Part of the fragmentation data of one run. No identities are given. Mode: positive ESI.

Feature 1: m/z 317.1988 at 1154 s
67.0536 | 10
81.0687 | 6
91.0600 | 5
93.0692 | 4
95.0503 | 8
107.0846 | 10
109.0666 | 11
109.1012 | 100
110.1042 | 10
123.1140 | 11
133.0987 | 7
149.0912 | 13
151.1123 | 15
167.1049 | 6

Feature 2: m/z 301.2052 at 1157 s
93.0367 | 5
93.0685 | 14
95.0835 | 6
105.0718 | 5
107.0856 | 6
121.0955 | 9
131.0861 | 12
149.0966 | 100
150.1002 | 12

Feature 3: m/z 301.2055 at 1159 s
93.0703 | 12
105.0738 | 6
121.1002 | 7
131.0882 | 7
149.0971 | 100
150.0983 | 10

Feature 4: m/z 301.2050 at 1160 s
93.0707 | 11
105.0691 | 5
121.1014 | 8
131.0865 | 7
149.0970 | 100
150.1003 | 12

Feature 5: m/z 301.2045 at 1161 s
93.0345 | 4
93.0695 | 10
121.1015 | 5
131.0860 | 7
149.0968 | 100
150.1008 | 10

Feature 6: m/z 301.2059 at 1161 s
91.0550 | 4
93.0705 | 9
105.0707 | 5
121.1017 | 8
131.0847 | 11
149.0973 | 100
150.1000 | 12

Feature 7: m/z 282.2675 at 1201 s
67.0561 | 21
69.0702 | 99
71.0853 | 29
81.0698 | 23
83.0844 | 100
86.0618 | 21
93.0688 | 34
95.0862 | 36
97.1012 | 48
100.0756 | 28
111.0790 | 18
111.1159 | 18
121.1021 | 20
135.1185 | 21

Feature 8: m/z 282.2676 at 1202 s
67.0539 | 26
69.0696 | 96
71.0854 | 38
81.0695 | 40
83.0856 | 100
93.0695 | 27
95.0853 | 38
97.0672 | 37
97.1007 | 81
100.0753 | 36
109.1034 | 33
111.1160 | 31
114.0935 | 26
121.1009 | 26

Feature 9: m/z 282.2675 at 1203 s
67.0549 | 20
69.0697 | 97
71.0852 | 31
81.0698 | 40
83.0853 | 100
85.1003 | 21
86.0606 | 24
93.0707 | 28
95.0865 | 39
97.0646 | 36
97.1014 | 58
100.0749 | 37
111.0809 | 22
114.0917 | 27

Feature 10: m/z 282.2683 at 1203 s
69.0697 | 68
71.0853 | 25
81.0711 | 32
83.0858 | 100
93.0725 | 21
95.0849 | 41
97.0669 | 20
97.1004 | 75
100.0766 | 27
109.1017 | 23
111.0821 | 20
111.1170 | 26
114.0909 | 28
121.1005 | 22

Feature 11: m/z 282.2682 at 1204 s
69.0697 | 100
71.0852 | 28
81.0706 | 29
83.0848 | 92
93.0691 | 18
95.0869 | 29
97.0638 | 30
97.1022 | 68
100.0765 | 22
107.0859 | 21
109.1024 | 26
114.0911 | 29
121.1006 | 21
135.1160 | 20

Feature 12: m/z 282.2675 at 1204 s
67.0538 | 26
69.0698 | 100
71.0847 | 30
81.0683 | 38
83.0855 | 88
85.1012 | 27
86.0603 | 31
93.0692 | 33
95.0860 | 48
97.0648 | 36
97.1010 | 85
100.0745 | 39
114.0912 | 34
121.0994 | 38

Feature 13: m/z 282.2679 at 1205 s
69.0705 | 100
71.0846 | 31
79.0543 | 22
83.0854 | 100
86.0607 | 19
95.0859 | 28
97.0649 | 29
97.1023 | 63
100.0765 | 42
107.0854 | 21
109.1019 | 23
114.0923 | 23
121.1016 | 25
135.1165 | 31

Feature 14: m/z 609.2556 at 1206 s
93.0716 | 42
135.1210 | 29
171.1365 | 100
459.3217 | 31
577.2286 | 31
591.3331 | 36
607.2357 | 32

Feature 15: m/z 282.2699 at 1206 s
69.0695 | 87
71.0847 | 27
81.0699 | 43
83.0861 | 100
95.0865 | 39
97.0637 | 25
97.1019 | 86
100.0778 | 25
107.0852 | 23
111.0804 | 33
111.1182 | 41
114.0925 | 24
121.1009 | 24
135.1150 | 35

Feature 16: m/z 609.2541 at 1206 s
93.0705 | 56
109.1015 | 13
135.1172 | 100
136.1149 | 18
153.1300 | 29
171.1416 | 67
172.1383 | 14
325.2272 | 12
329.0682 | 14
591.2749 | 34
592.2663 | 14

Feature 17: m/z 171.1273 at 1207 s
67.0552 | 22
69.0694 | 10
79.0546 | 13
81.0715 | 12
91.0549 | 14
93.0699 | 14
97.0763 | 5
107.0863 | 26
108.0927 | 7
109.1014 | 100
110.1072 | 8
111.1110 | 5
119.0799 | 5

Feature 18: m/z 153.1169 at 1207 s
67.0539 | 42
69.0698 | 12
77.0358 | 5
79.0540 | 8
81.0696 | 22
83.0823 | 5
91.0528 | 16
93.0702 | 13
95.0647 | 4
95.0863 | 7
107.0855 | 17
109.1010 | 100
110.1054 | 13

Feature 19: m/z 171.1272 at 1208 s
65.0407 | 7
67.0547 | 17
69.0675 | 8
77.0468 | 5
79.0543 | 6
81.0694 | 11
91.0532 | 13
93.0703 | 16
95.0852 | 5
107.0866 | 13
109.1012 | 100
110.1022 | 16
129.0713 | 4
135.1160 | 10

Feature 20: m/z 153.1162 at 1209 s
67.0555 | 40
69.0691 | 11
79.0540 | 8
81.0692 | 22
91.0567 | 12
93.0685 | 5
107.0873 | 10
109.1021 | 100
110.1041 | 14

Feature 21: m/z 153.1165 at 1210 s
67.0550 | 37
69.0699 | 12
79.0525 | 12
81.0705 | 16
83.0468 | 4
83.0861 | 4
91.0545 | 11
93.0737 | 7
94.0720 | 5
95.0834 | 5
105.0680 | 4
107.0854 | 13
109.1015 | 100
110.1044 | 10

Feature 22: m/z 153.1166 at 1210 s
65.0413 | 12
67.0544 | 41
69.0697 | 17
79.0528 | 13
81.0699 | 25
91.0526 | 12
93.0704 | 11
95.0874 | 5
105.0689 | 10
107.0855 | 17
109.1017 | 100
110.1093 | 6

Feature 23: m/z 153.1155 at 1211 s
65.0380 | 6
67.0551 | 33
69.0691 | 11
77.0376 | 7
79.0536 | 15
81.0701 | 22
91.0528 | 6
93.0707 | 8
95.0959 | 5
105.0739 | 6
107.0839 | 13
109.1015 | 100

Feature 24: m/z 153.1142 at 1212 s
67.0545 | 35
69.0707 | 10
77.0362 | 10
79.0539 | 13
80.0798 | 4
81.0697 | 24
83.0815 | 6
91.0561 | 12
93.0674 | 9
107.0825 | 9
109.1024 | 100
117.0883 | 4

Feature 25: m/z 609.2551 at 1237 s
291.1576 | 21
559.2131 | 22
591.2525 | 100
592.2585 | 66

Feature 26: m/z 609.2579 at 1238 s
249.1959 | 26
531.2453 | 29
549.2195 | 27
591.2586 | 100
592.2641 | 63

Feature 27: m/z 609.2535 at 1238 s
477.2299 | 17
531.2523 | 19
533.2574 | 15
533.8998 | 16
591.2576 | 100
592.2803 | 52

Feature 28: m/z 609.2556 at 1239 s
531.2351 | 14
532.2238 | 10
549.2808 | 13
550.3367 | 17
577.2433 | 13
591.2605 | 100
592.2926 | 34

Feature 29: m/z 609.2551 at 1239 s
485.2377 | 9
515.2410 | 14
531.2440 | 10
532.2515 | 8
549.2335 | 10
559.2212 | 19
577.2402 | 8
591.2571 | 100
591.4230 | 12
592.2705 | 32
593.2584 | 10

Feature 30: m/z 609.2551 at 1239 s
93.0760 | 7
456.2115 | 7
476.2750 | 7
531.2645 | 10
532.2498 | 11
549.2579 | 7
550.2416 | 7
569.9981 | 7
577.2553 | 12
591.2564 | 100
591.5424 | 7
592.2607 | 34
593.2654 | 11

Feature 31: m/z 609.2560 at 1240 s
369.3804 | 8
531.2346 | 21
532.2386 | 12
549.2530 | 11
550.2613 | 8
559.2347 | 18
591.2623 | 100
591.4515 | 8
592.2545 | 47
592.3251 | 28
593.2704 | 10
607.3394 | 7

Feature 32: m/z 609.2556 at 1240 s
123.1167 | 8
141.0934 | 6
486.2314 | 6
494.2464 | 6
503.2187 | 6
531.2632 | 10
532.2814 | 6
533.2985 | 6
550.2756 | 7
559.2319 | 11
577.2371 | 6
591.2584 | 100
592.2632 | 47
593.2528 | 11

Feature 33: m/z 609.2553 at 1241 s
141.0499 | 5
141.0884 | 5
521.4166 | 6
531.2367 | 16
532.2266 | 7
550.2447 | 8
559.2403 | 9
559.3109 | 10
560.3046 | 7
578.2286 | 7
591.2568 | 100
592.2694 | 38
593.2466 | 7

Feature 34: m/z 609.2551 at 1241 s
83.0450 | 5
131.0858 | 6
352.1289 | 5
473.2686 | 5
500.2956 | 5
531.2169 | 11
531.2589 | 10
533.2357 | 5
559.2178 | 5
559.3013 | 9
577.2150 | 5
591.2643 | 100
591.4370 | 5
592.2562 | 35

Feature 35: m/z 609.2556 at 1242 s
531.2423 | 17
532.2502 | 10
549.2743 | 8
559.2357 | 11
577.2428 | 6
591.2606 | 100
591.4169 | 12
592.2719 | 58
593.2720 | 7
594.2596 | 8

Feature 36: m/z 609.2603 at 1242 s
111.0803 | 7
531.2328 | 16
548.2763 | 7
559.2234 | 13
591.2635 | 100
592.2567 | 29
593.2709 | 11
606.9879 | 7
607.3430 | 8

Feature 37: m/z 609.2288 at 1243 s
531.2662 | 23
559.2316 | 12
591.2571 | 100
592.2622 | 35
593.2812 | 8
593.3434 | 11
607.5214 | 11

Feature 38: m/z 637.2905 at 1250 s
373.2901 | 6
393.0883 | 13
455.7498 | 7
469.3438 | 6
525.1886 | 8
526.2372 | 6
581.2412 | 100
582.2419 | 29
583.2526 | 7
610.4904 | 7

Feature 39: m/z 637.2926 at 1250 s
337.0362 | 6
393.0825 | 14
409.3412 | 6
468.5565 | 6
525.1703 | 7
526.1703 | 7
526.2463 | 8
581.2450 | 100
582.2438 | 33

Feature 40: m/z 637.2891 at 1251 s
181.1232 | 5
337.0106 | 5
525.1793 | 16
581.2427 | 100
582.2526 | 24

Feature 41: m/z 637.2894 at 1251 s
109.0606 | 7
337.0149 | 5
394.0821 | 6
488.5880 | 5
525.1790 | 10
581.2454 | 100
582.2518 | 27
582.3258 | 8
583.2205 | 6

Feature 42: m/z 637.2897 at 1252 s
171.1153 | 6
261.2058 | 6
393.0964 | 10
525.1893 | 16
581.2466 | 100
582.2535 | 39

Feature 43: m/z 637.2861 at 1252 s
137.1418 | 6
337.0139 | 6
393.0669 | 10
393.1056 | 8
525.1758 | 13
581.2452 | 100
582.2522 | 22
583.2384 | 7

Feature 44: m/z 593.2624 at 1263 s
591.2668 | 100

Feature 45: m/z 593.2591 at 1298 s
207.1455 | 29
533.2452 | 100

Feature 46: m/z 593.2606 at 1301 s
185.1693 | 28
533.2548 | 100

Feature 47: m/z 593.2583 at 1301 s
192.1293 | 52
219.2163 | 50
335.2608 | 47
336.2707 | 45
533.2662 | 100

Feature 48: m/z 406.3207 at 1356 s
81.0680 | 6
91.0539 | 8
93.0696 | 100
94.0754 | 10
95.0854 | 10
99.0419 | 12
105.0719 | 6
107.0841 | 8
109.1101 | 9
121.1033 | 6
147.1176 | 9
159.1204 | 11
161.1351 | 10
203.1867 | 14

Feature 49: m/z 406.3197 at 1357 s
77.0409 | 11
81.0725 | 11
91.0524 | 9
93.0707 | 100
94.0726 | 12
99.0443 | 14
105.0704 | 12
107.0801 | 9
119.0845 | 13
133.1031 | 9
135.1161 | 14
159.1143 | 14
161.1311 | 17
203.1813 | 15

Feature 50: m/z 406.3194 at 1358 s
81.0684 | 15
85.0654 | 8
91.0536 | 11
93.0710 | 100
109.0982 | 11
119.0883 | 15
121.0994 | 10
131.0912 | 8
135.1126 | 11
145.0999 | 8
159.1170 | 9
161.1348 | 18
163.1188 | 12
203.1820 | 8

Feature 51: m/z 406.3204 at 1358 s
93.0694 | 100
94.0770 | 6
99.0473 | 11
105.0681 | 16
107.0871 | 9
121.0968 | 8
133.0995 | 7
135.1205 | 21
147.1111 | 6
149.1329 | 7
159.1257 | 7
161.1385 | 8
203.1794 | 12
219.1887 | 7

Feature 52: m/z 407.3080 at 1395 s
91.0545 | 8
93.0713 | 6
107.0858 | 25
121.0635 | 8
133.1033 | 14
135.1182 | 4
137.0670 | 5
161.0957 | 33
179.1069 | 100
180.1099 | 16
191.1776 | 4
197.1176 | 10

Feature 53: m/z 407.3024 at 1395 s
91.0553 | 4
93.0715 | 11
107.0862 | 14
109.1030 | 5
121.0651 | 5
133.1009 | 21
135.1161 | 13
157.1067 | 4
161.0973 | 20
179.1068 | 100
180.1110 | 9
197.1139 | 4

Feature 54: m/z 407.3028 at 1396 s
83.0826 | 4
93.0689 | 6
94.0739 | 4
107.0844 | 11
121.0633 | 6
133.1034 | 12
134.1019 | 8
135.1181 | 14
161.0994 | 32
179.1077 | 100
180.1106 | 15
197.1107 | 4

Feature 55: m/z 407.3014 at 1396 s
62.9892 | 5
93.0696 | 11
95.0885 | 7
107.0854 | 22
121.0674 | 11
133.1017 | 21
135.1210 | 10
161.0982 | 29
179.1066 | 100
180.1107 | 8
197.1220 | 8
229.2140 | 5

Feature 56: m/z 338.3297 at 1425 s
69.0701 | 75
81.0723 | 29
83.0854 | 100
95.0857 | 46
97.0632 | 24
97.1017 | 98
100.0747 | 41
109.1005 | 29
111.1177 | 40
114.0909 | 51
121.1004 | 27
123.1170 | 31
128.1080 | 23
135.1155 | 40

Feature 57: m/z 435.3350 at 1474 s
93.0693 | 8
107.0866 | 8
121.0685 | 6
133.1012 | 17
135.1182 | 9
137.0592 | 5
161.0995 | 23
179.1084 | 100
180.1105 | 7
376.2546 | 6

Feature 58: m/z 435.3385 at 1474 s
93.0709 | 7
107.0845 | 20
121.0768 | 8
123.0474 | 5
131.0945 | 6
133.1046 | 14
135.1124 | 19
151.1079 | 8
161.0961 | 19
179.1074 | 100
180.1091 | 14
197.1219 | 7
257.2440 | 7
376.2690 | 10

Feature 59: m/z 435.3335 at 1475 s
91.0635 | 5
93.0725 | 5
107.0862 | 9
121.0648 | 8
133.1021 | 13
135.1155 | 12
161.0954 | 18
179.1083 | 100
180.1084 | 11
198.1199 | 4

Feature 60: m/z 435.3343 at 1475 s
85.1074 | 5
93.0714 | 5
107.0848 | 13
133.1012 | 22
135.1143 | 12
137.0576 | 6
151.1064 | 7
161.0946 | 28
179.1058 | 100
180.1119 | 15
197.1185 | 6
376.2590 | 4

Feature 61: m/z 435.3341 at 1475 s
93.0732 | 7
95.0469 | 6
107.0847 | 21
133.1008 | 18
135.1189 | 15
161.0982 | 18
179.1076 | 100
180.1143 | 15
197.1155 | 5

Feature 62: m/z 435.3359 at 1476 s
85.0975 | 4
93.0718 | 5
105.0728 | 9
107.0822 | 16
121.0643 | 5
133.1022 | 20
135.1170 | 10
161.0944 | 24
179.1078 | 100
180.1101 | 10

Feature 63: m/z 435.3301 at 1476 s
91.0513 | 5
107.0855 | 19
109.1042 | 5
121.0635 | 4
133.1024 | 16
135.1149 | 11
161.0951 | 22
179.1072 | 100
180.1122 | 17

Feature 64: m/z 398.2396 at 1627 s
398.2412 | 100

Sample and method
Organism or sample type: Eremophila dempsteri
Acquired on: micrOTOF-Q II
Study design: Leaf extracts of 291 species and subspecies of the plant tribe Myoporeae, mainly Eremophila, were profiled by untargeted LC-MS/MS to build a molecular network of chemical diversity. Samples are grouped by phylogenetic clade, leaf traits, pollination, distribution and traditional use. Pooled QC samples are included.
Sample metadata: phylogenetic clade: h; material: leaf extract; setting: eremean
Data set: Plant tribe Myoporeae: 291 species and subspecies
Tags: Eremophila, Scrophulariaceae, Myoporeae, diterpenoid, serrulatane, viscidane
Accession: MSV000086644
